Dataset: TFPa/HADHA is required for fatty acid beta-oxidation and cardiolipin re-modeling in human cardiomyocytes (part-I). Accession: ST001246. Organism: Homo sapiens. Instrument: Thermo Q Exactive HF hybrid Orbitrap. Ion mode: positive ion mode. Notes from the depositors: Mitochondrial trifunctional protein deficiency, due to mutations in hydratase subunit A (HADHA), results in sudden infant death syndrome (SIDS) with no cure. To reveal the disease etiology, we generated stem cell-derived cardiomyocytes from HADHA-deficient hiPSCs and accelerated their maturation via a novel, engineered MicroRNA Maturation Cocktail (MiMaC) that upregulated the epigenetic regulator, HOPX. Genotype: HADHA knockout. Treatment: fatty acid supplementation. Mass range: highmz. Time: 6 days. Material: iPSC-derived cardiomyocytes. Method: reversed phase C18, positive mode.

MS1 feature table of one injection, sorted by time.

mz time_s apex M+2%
1604.2499 391 9.1e4 -
1569.6881 391 8.0e4 -
1558.6904 391 6.6e4 -
1963.5043 391 5.5e4 -
1954.0354 391 5.5e4 -
1987.5238 391 5.5e4 -
1568.6799 391 4.6e4 -
1550.1485 392 2.3e5 51
1611.7419 392 2.0e5 31
1808.4002 392 2.0e5 -
1621.7342 392 1.2e5 -
1563.7224 392 1.1e5 -
1975.5238 392 8.4e4 -
1981.0617 392 8.1e4 -
1558.1784 392 8.0e4 -
1646.7557 392 7.7e4 -
1208.4317 392 7.5e4 -
1975.0223 392 7.3e4 100
1619.1852 392 6.7e4 -
1959.0808 392 6.5e4 -
1575.7282 392 6.5e4 -
1510.1556 392 6.1e4 -
1200.4478 392 6.0e4 -
1931.5058 392 5.4e4 -
1991.0609 392 5.3e4 -
1651.2205 392 5.2e4 -
1237.9105 392 5.0e4 -
1216.9142 392 5.0e4 -
1959.5550 392 4.9e4 -
1810.4024 392 4.3e4 -
1539.2198 393 4.2e5 74
1637.8547 393 3.1e5 -
1231.5163 393 2.4e5 -
1600.7494 393 2.1e5 -
1596.8097 393 2.1e5 -
1270.9839 393 1.8e5 -
1610.2321 393 1.7e5 -
1596.1969 393 1.7e5 80
1234.4643 393 1.5e5 -
1563.2147 393 1.4e5 -
1586.7401 393 1.2e5 -
1633.7570 393 1.1e5 -
1486.1585 393 1.1e5 38
1631.2963 393 9.8e4 -
1982.5833 393 9.5e4 -
1971.5700 393 9.4e4 -
1677.8322 393 8.9e4 -
1997.0810 393 8.9e4 -
1961.0747 393 8.8e4 -
1357.8941 393 7.6e4 -
1552.7334 393 7.4e4 -
1247.9815 393 6.6e4 -
1998.5812 393 6.5e4 -
1573.7256 393 6.4e4 -
1277.4595 393 5.7e4 -
1268.4758 393 5.6e4 -
1284.4903 393 5.5e4 -
1948.5668 393 5.4e4 -
1967.0468 393 4.1e4 -
1238.9934 393 3.9e4 -
1967.5203 393 3.9e4 -
1652.8026 393 3.7e5 -
1665.3252 393 2.1e5 -
1581.2763 393 1.9e5 -
1604.7837 393 1.6e5 -
1583.7984 393 1.4e5 -
1654.3182 393 1.2e5 -
1621.2818 393 1.2e5 -
1573.2546 393 9.7e4 -
1992.5667 393 7.2e4 -
1970.0556 393 7.1e4 -
1554.1810 393 6.6e4 88
1276.4950 393 6.3e4 -
1263.9456 393 4.6e4 -
1273.9937 393 4.6e4 -
1691.3213 393 4.1e4 -
1206.7925 393 3.6e4 -
1624.8533 394 3.0e5 -
1593.7840 394 2.0e5 -
1616.2752 394 2.0e5 -
1616.7990 394 1.3e5 -
1598.7332 394 9.7e4 -
1591.7720 394 9.0e4 -
1632.3346 394 8.7e4 -
1661.2847 394 7.7e4 -
1988.1118 394 7.7e4 -
1989.6188 394 7.0e4 -
1940.5014 394 5.5e4 -
1609.8191 394 1.1e5 -
1221.4563 394 7.8e4 -
1219.5110 394 7.7e4 -
1645.7473 394 7.4e4 -
1632.3020 394 6.7e4 -
1602.7639 394 6.7e4 -
1248.4807 394 4.2e4 -
1980.0548 394 4.1e4 -
1718.2458 394 3.7e4 -
1665.8244 395 2.0e5 -
1666.3245 395 1.7e5 -
1219.0089 395 1.1e5 -
1614.7942 395 1.1e5 -
1612.8367 395 8.3e4 -
1644.2606 395 7.0e4 -
1986.0929 395 6.1e4 -
1646.2590 395 5.2e4 -
1279.9679 395 4.8e4 -
1261.4247 395 4.8e4 -
1676.7388 395 4.5e4 -
1667.7688 395 4.2e4 -
1250.9300 395 3.7e4 -
1215.9902 395 4.2e5 -
1604.3192 395 4.1e5 -
1655.2403 395 4.0e5 55
1630.3377 395 3.7e5 -
1622.8417 395 3.5e5 -
1591.2508 395 3.4e5 -
1653.3076 395 3.2e5 -
1271.4882 395 2.9e5 -
1257.9774 395 2.5e5 -
1651.8037 395 1.9e5 -
1626.7757 395 1.9e5 -
1707.3105 395 1.9e5 51
1562.2051 395 1.7e5 -
1638.7808 395 1.6e5 -
1680.2863 395 1.6e5 -
1581.7801 395 1.5e5 -
1694.2941 395 1.3e5 -
1244.9670 395 1.3e5 -
1232.4483 395 1.3e5 -
1592.7779 395 1.2e5 -
1643.2878 395 1.2e5 -
1263.4883 395 1.1e5 -
1706.3079 395 1.1e5 -
1694.7983 395 1.1e5 -
1255.4715 395 1.0e5 -
1597.7145 395 9.9e4 -
1781.3807 395 9.7e4 79
1610.3267 395 8.5e4 -
1263.9908 395 8.2e4 -
1655.7591 395 7.9e4 -
1274.4369 395 7.6e4 -
1286.9570 395 7.6e4 -
1515.2147 395 7.3e4 -
1578.3144 395 7.3e4 -
1226.4862 395 7.0e4 -
1493.2339 395 7.0e4 -
1255.9709 395 6.7e4 -
1680.7810 395 6.5e4 -
1654.8061 395 5.8e4 -
1224.4588 395 5.7e4 -
1227.9144 395 5.6e4 -
1660.7696 395 5.6e4 -
1242.9455 395 5.4e4 -
1579.7609 395 5.3e4 -
1538.1961 395 5.3e4 -
1707.8013 395 5.2e4 -
1975.1016 395 5.0e4 -
1299.9628 395 5.0e4 -
1686.2811 395 4.6e4 -
1264.4543 395 4.5e4 -
1213.9674 395 4.5e4 -
1569.7790 395 4.3e4 -
1949.0868 395 4.0e4 -
1219.9405 395 3.7e4 -
1454.1915 395 1.5e5 59
1203.4846 395 8.4e4 -
1684.2877 395 6.1e4 -
1711.2736 395 5.8e4 -
1698.2454 395 5.3e4 -
1316.9366 395 4.6e4 -
1304.4225 395 4.3e4 -
1728.1963 395 3.7e4 -
1480.2052 396 1.1e5 57
1428.1746 396 6.0e4 -
1241.9265 396 5.0e4 -
1330.4491 396 4.2e4 -
1224.9519 396 4.1e4 -
1714.2141 396 3.9e4 -
1629.2183 396 6.2e4 101
1663.2355 396 4.3e4 -
1274.4533 396 5.2e4 -
1613.2287 396 7.2e4 -
1234.7380 396 4.0e4 -
1254.4354 396 3.9e4 -
1626.2704 397 4.0e4 -
1233.7349 397 6.1e4 -
1237.7648 397 3.9e4 -
1255.7170 397 4.3e4 -
1236.0383 406 7.3e4 -
1312.0686 407 2.7e5 45
1366.9036 408 6.3e4 -
1387.8836 408 9.1e4 43
1419.8257 409 1.4e5 65
1365.8934 409 8.3e4 -
1477.7851 409 5.0e4 92
1321.8748 409 3.7e4 -
1288.0621 409 2.3e5 43
1211.0854 409 1.7e5 -
1261.1045 410 2.6e5 -
1241.0572 410 5.7e4 -
